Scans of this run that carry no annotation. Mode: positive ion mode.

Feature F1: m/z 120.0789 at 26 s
strong (>30%): 77.037 91.052 103.053
medium (5-30%): 92.055 93.066 95.048 102.043 104.055 105.042 118.062 120.078
weak (<5%): 65.039 81.032 106.045

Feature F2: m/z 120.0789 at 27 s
strong (>30%): 77.037 91.052 103.052
medium (5-30%): 92.056 95.047 102.044 104.053 105.042 118.063 120.079
weak (<5%): 65.036 81.031 93.055

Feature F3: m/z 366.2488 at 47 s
strong (>30%): 324.228 366.249
medium (5-30%): 112.085 139.074 146.060 162.075 188.057 235.016 238.142 252.071 281.022 281.184 307.200 308.200 325.230 349.222 350.223
weak (<5%): 86.069 120.081 130.085 132.079 168.099 229.095 234.062 239.146 271.035 282.024 299.024

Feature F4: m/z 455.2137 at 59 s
strong (>30%): 195.075 223.070
medium (5-30%): 116.068 196.078 224.072 294.147 453.135
weak (<5%): 156.076 197.090 306.081

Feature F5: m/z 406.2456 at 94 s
strong (>30%): 406.244
medium (5-30%): 126.064 139.067 152.081 153.079 155.079 196.094 238.142 281.187 307.199 308.194 349.229

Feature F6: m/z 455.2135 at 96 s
strong (>30%): 195.075 223.069
medium (5-30%): 116.069 122.069 196.083 219.162 224.076 294.150 322.143 452.252 453.257

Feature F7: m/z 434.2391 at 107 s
strong (>30%): 434.240
medium (5-30%): 122.070 138.065 148.083 150.101 166.097
weak (<5%): 195.073 219.164 223.062 235.150 297.192 313.178

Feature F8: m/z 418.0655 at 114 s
strong (>30%): 256.013 258.012
medium (5-30%): 257.018 259.016

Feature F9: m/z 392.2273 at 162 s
strong (>30%): 390.248
medium (5-30%): 124.085 138.064 152.080 152.104 168.098 180.100 222.148 265.189 266.194 291.206 333.227
weak (<5%): 98.095 102.055 109.100 110.067 116.068 126.064 140.105 169.105 186.033 215.089 223.150 292.208 334.233 392.229

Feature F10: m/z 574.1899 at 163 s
strong (>30%): 280.120 429.151 431.149
medium (5-30%): 150.035 193.078 194.034 196.033 263.091 281.124 282.116 430.153 432.150
weak (<5%): 219.095

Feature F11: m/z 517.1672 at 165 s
strong (>30%): 194.035 280.120 429.148 431.148
medium (5-30%): 99.089 150.037 187.106 193.077 195.040 196.032 263.093 281.120 282.117 430.153 432.150 517.165
weak (<5%): 84.079 156.071 159.072 194.076 219.097 222.031 237.077 264.090 265.088 283.116 324.140 473.163

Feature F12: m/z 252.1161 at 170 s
strong (>30%): 156.958 158.975 166.027 171.970 186.980 210.981
medium (5-30%): 122.997 132.078 135.088 150.008 150.035 150.112 151.018 152.013 159.970 165.020 170.958 172.966 173.985 177.022 178.015 183.971 185.984 193.036 196.962 211.977 220.033 229.003

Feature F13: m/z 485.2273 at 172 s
strong (>30%): 180.101 295.154 423.227 424.229
medium (5-30%): 84.080 107.048 110.069 116.067 122.094 181.107 182.114 188.072 224.106 244.133 257.166 294.148 296.159 298.140 316.174 317.184 338.125 349.188 350.199 363.206 408.201 409.208 483.262 485.233

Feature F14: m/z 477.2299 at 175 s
strong (>30%): 477.230
medium (5-30%): 184.073 272.112 313.116 330.145 331.129 460.169
weak (<5%): 110.073 116.068 120.078 128.068 137.069 194.034 199.065 203.072 211.099 216.101 244.096 261.123 271.110 285.118 287.134 305.123 329.151 332.131 362.128 370.137 414.171

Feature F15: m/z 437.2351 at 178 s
strong (>30%): 437.234
medium (5-30%): 70.065 82.064 86.095 110.067 112.004 116.070 120.078 122.066 130.086 149.057 162.090 164.072 166.083 183.114 196.032 197.037 200.094 226.075 232.098 249.046 275.132 281.184 283.117 284.124 300.144 324.092 435.182

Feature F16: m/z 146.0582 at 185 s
strong (>30%): 91.053 117.055 118.063
medium (5-30%): 90.045 92.056
weak (<5%): 65.038 89.037 119.067

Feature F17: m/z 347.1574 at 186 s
strong (>30%): 204.061 347.157
medium (5-30%): 84.081 110.059 120.079 126.090 143.116 148.071 156.075 162.087 164.061 180.105 198.089 207.046 224.089 227.144 302.214 345.140 345.179

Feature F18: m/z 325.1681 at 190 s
strong (>30%): 126.089 136.074 137.058 164.068 165.053 263.160
medium (5-30%): 83.085 109.073 116.071 120.078 138.062 138.091 140.113 148.108 149.059 154.089 154.123 180.101 181.077 182.078 183.063 244.096 256.016 264.165 279.120 297.132 307.108 307.150

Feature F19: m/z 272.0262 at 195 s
strong (>30%): 270.029 272.026
medium (5-30%): 182.152 200.997 202.993 252.167
weak (<5%): 171.966 184.975 200.162 234.052 253.173

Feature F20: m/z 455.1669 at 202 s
strong (>30%): 220.051 306.135
medium (5-30%): 150.035 193.078 221.054 222.048 307.139 308.133 455.167
weak (<5%): 123.024 151.038 185.082 219.094 223.052 263.093 289.107

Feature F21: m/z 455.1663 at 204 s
strong (>30%): 220.051 306.136
medium (5-30%): 150.036 151.039 180.100 193.077 221.055 222.048 307.141 308.133 455.168
weak (<5%): 108.078 116.069 123.025 130.084 176.047 180.046 184.072 219.093 223.052 263.093 280.113 289.111 291.109 309.121 332.094 374.150 453.215

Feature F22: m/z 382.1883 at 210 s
strong (>30%): 84.079 136.075 180.100 382.185
medium (5-30%): 85.038 126.052 138.092 176.068 191.114 192.099 229.143 265.097 320.181 338.161 380.177

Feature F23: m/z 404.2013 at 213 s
strong (>30%): 402.248 404.200
medium (5-30%): 89.057 99.043 138.065 152.106 164.080 166.093 168.101 180.101 222.149 265.189 305.157 331.169 391.193 393.211
weak (<5%): 81.068 109.099 126.088 139.066 206.116 266.191 303.140 347.166 349.183 401.195 401.694 402.205

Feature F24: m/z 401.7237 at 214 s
strong (>30%): 138.065 166.094 222.149 265.190
medium (5-30%): 99.045 139.065 140.108 144.076 152.106 164.082 168.101 180.102 182.111 183.081 194.115 206.114 222.114 261.126 266.192 273.130 274.133 282.118 305.158 331.178 347.165 349.185 375.202 393.212

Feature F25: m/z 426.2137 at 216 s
strong (>30%): 180.101 426.214
medium (5-30%): 194.035 279.024 280.122
weak (<5%): 89.057 99.041 126.090 133.083 150.036 150.090 159.069 166.085 177.110 181.102 233.069 248.058 261.132 303.142 305.155 331.172 347.165 349.179 375.200 391.193 393.214 423.205 423.708

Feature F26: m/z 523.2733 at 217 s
strong (>30%): 523.272
medium (5-30%): 89.057 520.264 520.764 521.265
weak (<5%): 86.098 99.041 126.087 130.084 133.083 177.109 180.102 217.105 251.078 261.125 287.144 305.155 343.166 349.183 350.184 379.198 393.210 433.201 437.232 459.222 498.246 503.244 521.764

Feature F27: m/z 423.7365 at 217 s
strong (>30%): 180.100 279.026
medium (5-30%): 89.058 124.073 133.084 166.089 178.087 181.104 210.111 215.058 232.091 248.062 260.111 280.031 282.135 296.127 303.173 310.073 325.029 347.176 368.075 369.074 375.195 379.182 391.157 391.193 419.223 421.173

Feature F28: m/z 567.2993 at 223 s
strong (>30%): 567.298
medium (5-30%): 564.289 564.791
weak (<5%): 89.058 111.043 133.084 137.059 155.068 180.099 181.103 217.104 233.070 243.118 251.080 261.128 305.155 349.180 393.209 394.213 433.200 437.237 481.265 521.255 542.276 542.774 565.289 565.352 565.794

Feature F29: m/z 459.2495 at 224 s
strong (>30%): 180.100
medium (5-30%): 89.058 99.043 138.089 157.060 166.083 168.100 181.101 331.162 347.165 393.205 437.234 457.204
weak (<5%): 101.058 108.079 120.078 126.087 130.062 147.107 202.112 214.089 231.113 299.146 301.160 309.089 391.187 394.205 457.272

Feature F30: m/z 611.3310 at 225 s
strong (>30%): 611.328
medium (5-30%): 345.180 346.184 470.265 471.266 486.260 487.264 608.315 608.820 609.316
weak (<5%): 89.059 126.089 133.084 142.088 166.084 180.101 217.100 261.129 305.155 343.164 344.171 349.179 393.209 437.240 481.264 525.285 586.302 609.813

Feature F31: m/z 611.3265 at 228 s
strong (>30%): 611.326
medium (5-30%): 608.317 608.819
weak (<5%): 89.057 133.083 177.111 180.100 217.103 261.130 305.156 349.184 393.210 437.237 438.238 463.250 468.251 469.254 481.263 486.260 525.288 526.292 547.271 586.305 593.327 609.320 609.822

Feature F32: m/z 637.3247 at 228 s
strong (>30%): 343.166 344.172 637.324
medium (5-30%): 345.174 469.258 470.262 510.222 512.237 633.839 634.341
weak (<5%): 346.178 511.225 513.241 634.844 635.306 635.336

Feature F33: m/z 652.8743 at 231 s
strong (>30%): 89.058 133.084 155.071 177.113 180.102 305.158 393.209 437.237 481.261
medium (5-30%): 111.042 116.068 130.085 137.058 199.094 217.103 243.122 261.129 287.145 297.133 331.168 349.178 375.201 419.223 438.245 463.258 482.258 525.291 651.288

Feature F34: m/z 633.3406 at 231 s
strong (>30%): 633.339
medium (5-30%): 89.058 133.084 630.332 630.830
weak (<5%): 87.042 111.042 113.058 131.069 137.058 155.068 177.111 180.101 199.095 217.106 243.121 261.131 287.149 305.155 349.182 393.211 437.238 438.237 481.262 482.261 525.293 631.336 631.836

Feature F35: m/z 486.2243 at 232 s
strong (>30%): 156.075 168.064 345.144 349.138 484.301
medium (5-30%): 108.043 110.069 124.074 138.090 140.068 150.052 169.068 180.046 180.100 182.079 268.095 271.108 286.105 289.118 304.120 331.126 346.147 350.144 394.206 438.296
weak (<5%): 157.079 303.137 439.303

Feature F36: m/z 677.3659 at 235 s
strong (>30%): 677.365
medium (5-30%): 674.356 674.858
weak (<5%): 89.058 111.042 133.084 155.069 177.110 180.101 217.105 261.131 305.157 349.185 393.208 437.235 481.263 482.266 525.289 569.315 653.341 675.359 675.855

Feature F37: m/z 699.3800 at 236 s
strong (>30%): 699.378
medium (5-30%): 696.370 696.870
weak (<5%): 89.058 133.084 177.111 217.104 261.130 287.150 305.157 349.184 393.210 437.236 438.237 481.263 525.287 569.315 653.336 697.370 697.868

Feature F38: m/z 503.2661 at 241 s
strong (>30%): 180.100 202.063 501.254 503.264
medium (5-30%): 89.060 126.091 133.083 137.056 148.069 166.087 168.101 194.079 217.105 233.067 243.118 271.105 303.137 305.158 345.143 348.126 349.185 361.141 393.213 437.241 481.256 482.279 500.348 501.593

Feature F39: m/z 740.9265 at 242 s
strong (>30%): 89.058 133.084 177.111
medium (5-30%): 87.042 111.042 134.089 137.059 175.092 180.102 195.119 199.096 239.146 243.119 261.128 305.155 327.200 331.172 349.183 393.204 437.235 463.254 468.249 469.255 481.267 525.279 569.318 593.334 594.329

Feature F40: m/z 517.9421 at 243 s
strong (>30%): 517.941
medium (5-30%): 89.059 133.083 180.101 189.042 213.124 217.102 233.070 261.130 277.096 305.153 349.183 393.209 398.338 437.240 481.260 515.936 516.274
weak (<5%): 99.043 166.086 168.103 375.202 399.343 435.231

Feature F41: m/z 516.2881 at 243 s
strong (>30%): 89.059 110.070 133.083 137.057 180.100 181.103 261.130 305.159 345.145 349.180 393.210 398.343 437.235 438.239 481.259 482.277 514.273
medium (5-30%): 126.094 184.073 243.118 278.109 399.347 415.120 466.230 513.267

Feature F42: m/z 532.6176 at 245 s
strong (>30%): 180.101 530.612 532.616
medium (5-30%): 87.042 89.056 133.084 137.057 145.015 166.086 168.100 169.101 217.104 305.160 344.179 349.181 374.109 393.212 429.232 435.217 437.234 447.245 448.244 453.197 481.264 514.277 525.291 526.295 530.942

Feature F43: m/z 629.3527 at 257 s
strong (>30%): 303.168
medium (5-30%): 89.059 126.090 137.059 166.085 168.096 180.100 196.094 206.077 304.172 305.185 327.133
weak (<5%): 86.095 130.082 167.080 181.103 305.147 324.190 391.166 466.168 468.247 469.224 569.306 577.247 590.324 626.244 627.256 627.360

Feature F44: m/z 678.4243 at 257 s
strong (>30%): 386.244
medium (5-30%): 261.158 345.180 387.246 470.265 471.268 595.352 596.353
weak (<5%): 260.151 303.169 384.230 388.247

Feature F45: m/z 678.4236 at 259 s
strong (>30%): 386.244 387.247
medium (5-30%): 261.158 384.224 470.267 595.349
weak (<5%): 180.101 218.116 260.149 262.157 343.163 344.171 345.176 388.250 467.237 471.271 593.328 596.349

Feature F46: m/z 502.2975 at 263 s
strong (>30%): 382.345 502.297
medium (5-30%): 180.101 380.330 383.351 500.282
weak (<5%): 84.078 119.083 126.090 168.098 181.105 194.036 209.130 231.074 231.149 278.104 279.175 280.099 297.122 298.130 381.329 383.307 384.350 415.142 455.309 464.219 465.225 484.308

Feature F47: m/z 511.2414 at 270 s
strong (>30%): 126.090 150.035 344.172 356.147 418.689
medium (5-30%): 83.084 99.089 127.092 150.090 193.078 219.092 320.134 343.165 345.174 357.146 359.187 419.191 419.689 428.142 429.148 430.142 439.695 440.196 447.689 448.698 449.197 449.698 511.244

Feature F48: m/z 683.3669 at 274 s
strong (>30%): 194.116 266.101 303.170
medium (5-30%): 126.090 168.100 195.119 204.101 220.095 267.103 293.185 304.171 319.200 320.203 329.184 345.182 391.186 595.349
weak (<5%): 176.105 178.085 180.099 192.101 205.103 222.109 248.091 268.114 330.186 392.190 470.266

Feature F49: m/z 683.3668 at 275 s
strong (>30%): 194.116 266.101 303.168
medium (5-30%): 126.091 168.101 192.101 204.100 220.096 267.104 268.119 293.184 304.173 319.200 329.186 391.186 595.348 631.348
weak (<5%): 180.101 195.122 232.096 333.179 345.176 375.187 389.171 392.189 393.197 470.258 596.352

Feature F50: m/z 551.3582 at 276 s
strong (>30%): 301.190 426.276 427.278 551.359
medium (5-30%): 180.100 300.183 302.196 428.280 549.312 549.374
weak (<5%): 108.080 126.090 136.110 166.084 293.186 299.178 303.190 549.215

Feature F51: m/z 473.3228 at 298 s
strong (>30%): 473.322
medium (5-30%): 454.295 471.308
weak (<5%): 84.080 91.052 107.084 109.099 142.937 159.113 173.129 394.162 394.281 455.292

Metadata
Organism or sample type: Homo sapiens
MS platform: maXis
Preparation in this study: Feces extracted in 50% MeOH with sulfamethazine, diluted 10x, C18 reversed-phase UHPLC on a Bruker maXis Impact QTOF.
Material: feces
Method: C18 RP-UHPLC, Bruker maXis Impact
Extract: 50% methanol
Treatment: no buffer
Clinical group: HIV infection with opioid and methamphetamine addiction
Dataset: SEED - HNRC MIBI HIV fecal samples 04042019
